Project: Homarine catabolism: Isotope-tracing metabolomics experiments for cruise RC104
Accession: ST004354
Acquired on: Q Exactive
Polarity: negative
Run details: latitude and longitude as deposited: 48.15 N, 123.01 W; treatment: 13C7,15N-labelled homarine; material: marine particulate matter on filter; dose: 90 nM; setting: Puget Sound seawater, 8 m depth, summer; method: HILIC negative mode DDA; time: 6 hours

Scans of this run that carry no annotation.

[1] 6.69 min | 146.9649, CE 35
61.9871 100
105.0447 2
119.0240 1
146.9647 1

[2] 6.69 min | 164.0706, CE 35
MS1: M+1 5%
61.9871 5
66.0084 2
72.0079 32
78.9175 3
81.0445 2
82.0397 3
105.0444 2
120.0443 6
121.0286 2
122.0713 1
147.0441 100
148.0478 2
149.0088 1
164.0708 58

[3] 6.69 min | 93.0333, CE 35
57.9367 1
65.0133 5
65.0385 2
65.9973 1
66.0167 1
73.0102 6
74.9895 2
93.0333 100

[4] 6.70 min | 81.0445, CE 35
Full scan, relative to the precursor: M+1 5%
64.0180 5
65.0133 19
68.9912 1
81.0445 100

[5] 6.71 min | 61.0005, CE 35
60.9919 100

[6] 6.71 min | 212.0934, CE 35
63.9612 47
64.9690 100
92.0493 29
93.0333 4
134.0269 4
136.0427 24
141.0005 39
146.0965 38
148.1122 59
156.0115 21

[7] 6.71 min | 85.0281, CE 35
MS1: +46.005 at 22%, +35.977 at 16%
68.9551 57
75.9603 6
85.0283 100

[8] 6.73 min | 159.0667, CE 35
61.9871 40
65.0133 28
74.9925 15
78.9176 100
91.0289 8
93.0526 11
106.0398 18
115.0752 15
118.0398 12
118.9409 31
119.0477 7
132.0556 30
136.9515 10
159.0664 39

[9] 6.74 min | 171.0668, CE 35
65.0132 41
79.9562 6
81.0445 8
89.0132 24
96.9588 33
105.0446 23
106.0399 12
127.0755 12
127.1123 5
129.0448 10
130.0401 23
144.0557 42
154.0884 6
171.0667 100

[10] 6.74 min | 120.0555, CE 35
59.0383 2
61.9673 2
61.9871 9
65.0134 2
66.9443 2
72.8924 2
79.0288 4
80.9735 2
94.9917 2
103.9189 2
120.0555 100

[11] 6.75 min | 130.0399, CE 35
65.0132 36
76.9215 6
89.0134 16
90.9661 6
130.0399 100

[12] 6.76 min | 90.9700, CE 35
50.0024 62
51.0715 4
57.0738 5
59.0127 6
59.9660 14
64.0180 14
65.0132 6
74.9895 73
75.9608 12
90.9701 100

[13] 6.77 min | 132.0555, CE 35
64.0180 6
65.0133 19
67.0289 71
71.0430 4
77.0133 7
81.0446 17
91.0289 100
93.0001 10
105.0446 37
132.0557 86

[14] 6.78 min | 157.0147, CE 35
65.0133 6
74.9925 13
78.9721 5
79.9799 6
89.0132 2
90.9701 36
91.0288 3
92.0493 14
93.0527 61
113.0596 2
115.0288 4
130.0399 22
134.9721 2
157.0151 100

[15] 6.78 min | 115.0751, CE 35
59.0126 18
71.0126 8
71.0489 15
73.0395 11
74.9927 6
115.0753 100

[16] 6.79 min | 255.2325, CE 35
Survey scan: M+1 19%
255.2328 100

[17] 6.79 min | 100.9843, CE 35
56.9946 67
58.0286 25
59.9640 20
71.0626 19
74.9925 100

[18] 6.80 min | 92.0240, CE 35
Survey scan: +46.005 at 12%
50.0023 10
65.0133 100
75.9891 4
80.8711 3
92.0241 80

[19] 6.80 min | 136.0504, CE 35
63.9613 49
65.9974 66
96.0318 58
106.0397 49
109.9409 55
112.0166 43
118.0397 53
122.8407 41
136.0509 100

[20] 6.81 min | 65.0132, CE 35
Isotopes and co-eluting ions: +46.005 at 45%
64.0055 2
64.9690 2
65.0133 100

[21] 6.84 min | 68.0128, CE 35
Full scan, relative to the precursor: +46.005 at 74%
50.0024 40
51.4417 1
55.9339 1
59.7380 1
63.6856 1
65.9973 3
68.0129 100

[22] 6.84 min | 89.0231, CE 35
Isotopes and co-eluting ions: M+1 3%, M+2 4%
59.9852 1
71.0125 3
76.9828 1
87.0075 2
89.0231 100

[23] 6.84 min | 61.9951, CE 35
61.9871 100
61.9951 20

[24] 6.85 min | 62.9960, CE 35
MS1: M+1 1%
60.9919 1
62.9961 100

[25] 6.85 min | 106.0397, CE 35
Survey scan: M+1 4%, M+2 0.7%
59.9952 4
64.0180 10
65.0132 15
79.0291 1
106.0398 100

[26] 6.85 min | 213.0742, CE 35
63.9612 10
64.9690 22
65.9684 2
92.0493 3
93.0526 4
136.0427 3
137.0464 2
141.0005 4
142.0041 5
147.0998 7
148.1122 2
149.1154 12
157.0152 2
213.0779 100

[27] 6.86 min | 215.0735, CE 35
65.9570 9
66.9648 20
92.0492 3
93.0526 3
96.9588 2
138.0383 3
139.0418 2
142.9966 3
143.9998 5
144.0080 4
147.0998 8
149.1155 13
159.0107 3
215.0736 100

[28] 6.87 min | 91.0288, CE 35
50.0024 26
50.9624 1
57.0354 1
59.0125 2
59.9661 5
64.0180 5
64.8944 1
65.0134 2
65.9598 2
74.9895 29
75.9611 5
91.0290 100

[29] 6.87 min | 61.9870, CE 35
61.9872 100
61.9951 21

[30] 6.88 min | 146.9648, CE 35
61.9871 100
105.0446 2
106.0397 1

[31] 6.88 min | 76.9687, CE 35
59.9660 4
59.9841 3
76.9688 100

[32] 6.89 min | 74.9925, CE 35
59.9660 4
70.8778 1
74.9925 100

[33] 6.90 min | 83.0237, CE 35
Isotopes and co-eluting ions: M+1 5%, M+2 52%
66.9580 12
83.0238 100

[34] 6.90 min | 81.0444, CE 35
64.0180 6
65.0133 22
81.0446 100

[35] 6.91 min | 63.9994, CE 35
63.9612 3
63.9914 100
63.9994 21

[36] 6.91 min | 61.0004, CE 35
60.9919 100

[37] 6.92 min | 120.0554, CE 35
60.9406 2
61.9872 13
65.0133 2
79.0289 4
93.0445 3
103.9191 3
105.0321 2
120.0556 100

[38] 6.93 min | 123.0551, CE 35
56.9946 27
58.0286 21
61.9872 8
64.0181 16
65.0132 11
78.9846 8
78.9905 8
79.9561 12
81.0445 100
82.0286 37
83.8767 8
106.0614 9
112.0891 8
123.0551 73

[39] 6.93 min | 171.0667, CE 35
65.0132 50
68.0204 5
89.0132 25
96.9588 47
105.0446 33
106.0401 8
127.0752 14
127.1117 7
129.0448 11
130.0400 21
137.0173 5
144.0557 52
162.9828 5
171.0665 100

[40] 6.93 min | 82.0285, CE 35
64.0181 7
65.9973 9
66.0085 8
82.0286 100

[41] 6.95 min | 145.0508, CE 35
63.9592 8
72.9675 7
76.9243 8
99.0803 11
118.0399 100
136.0804 9
145.0509 52

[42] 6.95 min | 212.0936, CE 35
63.9612 47
64.9690 100
92.0493 26
93.0333 3
134.0269 3
136.0427 20
141.0005 39
146.0965 35
148.1122 59
156.0115 19

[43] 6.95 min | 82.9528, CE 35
65.0133 1
66.9580 6
82.9529 100

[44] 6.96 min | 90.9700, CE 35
50.0024 63
51.0092 3
58.9729 3
59.9661 8
60.9036 3
64.0053 4
64.0180 17
65.0134 7
74.9895 55
75.9610 8
90.9701 100

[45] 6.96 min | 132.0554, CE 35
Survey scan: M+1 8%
50.0024 6
64.0180 8
65.0134 13
67.0289 74
72.8746 4
77.0133 5
81.0446 19
91.0289 100
93.0002 8
105.0447 26
126.0068 4
132.0557 86

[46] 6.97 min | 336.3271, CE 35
58.0285 5
61.9872 3
82.9201 3
86.9054 4
105.9419 4
166.0163 3
229.1205 3
336.3272 100

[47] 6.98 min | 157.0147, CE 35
65.0133 8
74.9925 15
78.9720 5
79.9798 5
89.0132 3
90.9701 47
91.0290 3
92.0493 15
93.0526 60
113.0595 2
115.0290 6
130.0399 21
134.0224 7
157.0152 100

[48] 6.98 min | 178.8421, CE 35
56.9946 1
78.9176 1
80.9156 2
131.9912 1
135.0302 1
156.9203 1
163.0414 1
166.9564 1
178.8412 100

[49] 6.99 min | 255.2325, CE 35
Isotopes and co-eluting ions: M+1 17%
255.2328 100

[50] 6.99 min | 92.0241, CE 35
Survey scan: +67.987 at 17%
50.0024 8
51.0057 6
65.0133 100
75.9891 4
92.0241 83

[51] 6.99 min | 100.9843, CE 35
56.9945 71
58.0285 34
60.9918 28
74.9926 100
83.9496 17

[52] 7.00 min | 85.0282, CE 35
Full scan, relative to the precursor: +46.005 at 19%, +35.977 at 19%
56.9446 6
68.9550 43
85.0282 100

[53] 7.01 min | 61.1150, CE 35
60.9919 100

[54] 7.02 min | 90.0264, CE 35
51.0552 3
69.8992 4
90.0266 100

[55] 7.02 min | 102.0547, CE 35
61.9871 25
73.0283 75
73.0747 5
102.0549 100

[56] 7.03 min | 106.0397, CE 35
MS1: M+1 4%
59.9953 4
64.0180 11
65.0132 15
79.0289 1
106.0398 100

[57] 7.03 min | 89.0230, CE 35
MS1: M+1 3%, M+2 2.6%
59.2066 1
71.0127 3
87.0075 3
89.0231 100

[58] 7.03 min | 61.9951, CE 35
61.9871 100
61.9951 21

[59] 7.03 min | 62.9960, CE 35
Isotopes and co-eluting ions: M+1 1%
62.9961 100

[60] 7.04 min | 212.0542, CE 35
63.9612 47
64.9690 100
92.0493 30
93.0334 4
134.0270 4
136.0427 24
141.0005 45
146.0965 39
148.1122 62
156.0115 20

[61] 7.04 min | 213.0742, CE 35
63.9612 10
64.9690 20
65.9684 2
92.0493 3
93.0527 3
136.0427 3
137.0463 2
141.0005 4
142.0041 5
147.0999 8
149.1155 11
156.0115 2
157.0152 2
213.0780 100

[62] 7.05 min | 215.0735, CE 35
65.9570 11
66.9648 22
92.0492 3
93.0526 4
122.8930 4
138.0386 3
139.0415 2
142.9963 3
143.9999 5
144.0079 6
147.0998 9
149.1155 14
159.0106 3
215.0735 100

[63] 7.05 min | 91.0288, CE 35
50.0024 22
59.9661 5
64.0181 5
65.0134 2
74.9895 26
75.9611 3
87.8895 1
91.0290 100

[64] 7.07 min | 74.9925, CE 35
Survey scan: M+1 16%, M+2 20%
59.9661 4
74.9926 100

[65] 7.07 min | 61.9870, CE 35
61.9871 100

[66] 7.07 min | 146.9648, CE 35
61.9871 100
105.0446 1
106.0398 1
119.0240 2
146.9653 1

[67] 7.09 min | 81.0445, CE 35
62.9153 1
64.0180 5
65.0133 19
81.0446 100

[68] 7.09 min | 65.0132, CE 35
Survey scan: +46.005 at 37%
64.0055 2
64.9689 2
65.0133 100

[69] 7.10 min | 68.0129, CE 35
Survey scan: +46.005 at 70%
50.0024 36
51.8791 1
54.8430 1
57.4534 1
63.8545 2
65.7132 1
65.9972 3
68.0129 100

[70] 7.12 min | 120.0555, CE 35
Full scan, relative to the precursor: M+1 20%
61.9872 13
65.0135 2
65.9972 2
69.0655 2
77.8931 2
79.0290 2
90.9343 2
103.9190 3
110.8485 2
120.0556 100

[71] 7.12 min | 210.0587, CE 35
61.9872 9
63.9612 14
64.9690 15
91.0287 1
91.0414 2
92.0494 7
93.0332 2
100.0318 2
141.0005 70
146.0963 2
156.0116 61
156.0558 3
183.0667 9
210.0589 100

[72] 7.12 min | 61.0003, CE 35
60.9918 100

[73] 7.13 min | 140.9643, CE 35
63.9612 8
74.9925 100
75.9933 2
79.9559 2
96.9588 47
129.8406 2

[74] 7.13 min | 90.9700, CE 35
50.0024 53
59.0125 3
59.9660 5
64.0055 4
64.0180 7
65.0132 6
73.9662 3
74.9895 50
75.9609 5
79.0955 3
90.9701 100

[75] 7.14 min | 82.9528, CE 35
66.9580 5
82.9529 100

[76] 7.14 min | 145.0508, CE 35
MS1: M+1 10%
56.9502 7
118.0399 100
126.8702 7
126.9253 7
145.0511 42

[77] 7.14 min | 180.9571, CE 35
61.9871 2
74.9925 100
76.9968 1
78.9577 1
80.9155 2
95.9748 2
96.9591 1
129.9060 1
140.9645 44
158.9753 16
180.9572 4

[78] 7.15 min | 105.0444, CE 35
64.0180 31
65.0133 5
87.9239 6
105.0446 100

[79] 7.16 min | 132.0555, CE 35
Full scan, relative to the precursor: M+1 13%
50.0023 8
64.0179 8
65.0132 13
67.0289 74
77.0133 5
81.0447 20
82.9550 4
86.8789 4
91.0289 100
93.0000 8
105.0446 27
111.9961 4
125.0931 4
132.0556 95

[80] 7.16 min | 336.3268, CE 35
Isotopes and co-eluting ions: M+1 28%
107.9430 3
185.8932 3
245.1707 3
289.8037 3
336.3271 100

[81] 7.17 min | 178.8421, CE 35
56.9945 1
78.9176 1
80.9156 1
135.0441 1
178.8412 100

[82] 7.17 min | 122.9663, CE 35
56.9945 41
58.0286 13
64.0180 15
65.0132 10
79.9560 12
81.0445 100
82.0286 32
92.8665 8
95.0124 11
96.0144 9
103.0034 8

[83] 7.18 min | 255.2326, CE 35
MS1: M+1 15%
255.2327 100

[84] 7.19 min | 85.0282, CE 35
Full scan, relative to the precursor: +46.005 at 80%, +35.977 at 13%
54.0234 7
68.9551 40
85.0283 100

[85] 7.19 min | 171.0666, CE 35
54.0554 4
65.0133 33
79.0467 4
81.0445 6
89.0133 15
96.9590 42
97.0644 4
105.0447 23
106.0398 7
127.0754 13
129.0450 10
130.0399 14
144.0560 35
171.0668 100

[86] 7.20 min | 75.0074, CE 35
59.9660 100

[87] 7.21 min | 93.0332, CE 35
65.0133 4
65.0384 2
65.9973 2
73.0103 5
74.9895 2
76.0324 1
82.9118 1
93.0333 100

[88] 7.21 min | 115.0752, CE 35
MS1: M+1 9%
59.0126 21
71.0125 8
71.0490 9
73.0395 15
74.9924 16
84.0547 6
115.0753 100

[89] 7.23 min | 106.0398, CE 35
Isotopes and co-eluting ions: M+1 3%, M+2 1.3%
59.9953 4
64.0180 11
65.0133 13
79.0289 1
106.0398 100

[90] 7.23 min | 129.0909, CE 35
65.0133 60
90.9140 25
96.0527 29
96.0922 23
129.0910 100

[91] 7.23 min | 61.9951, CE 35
61.9871 100
61.9951 20
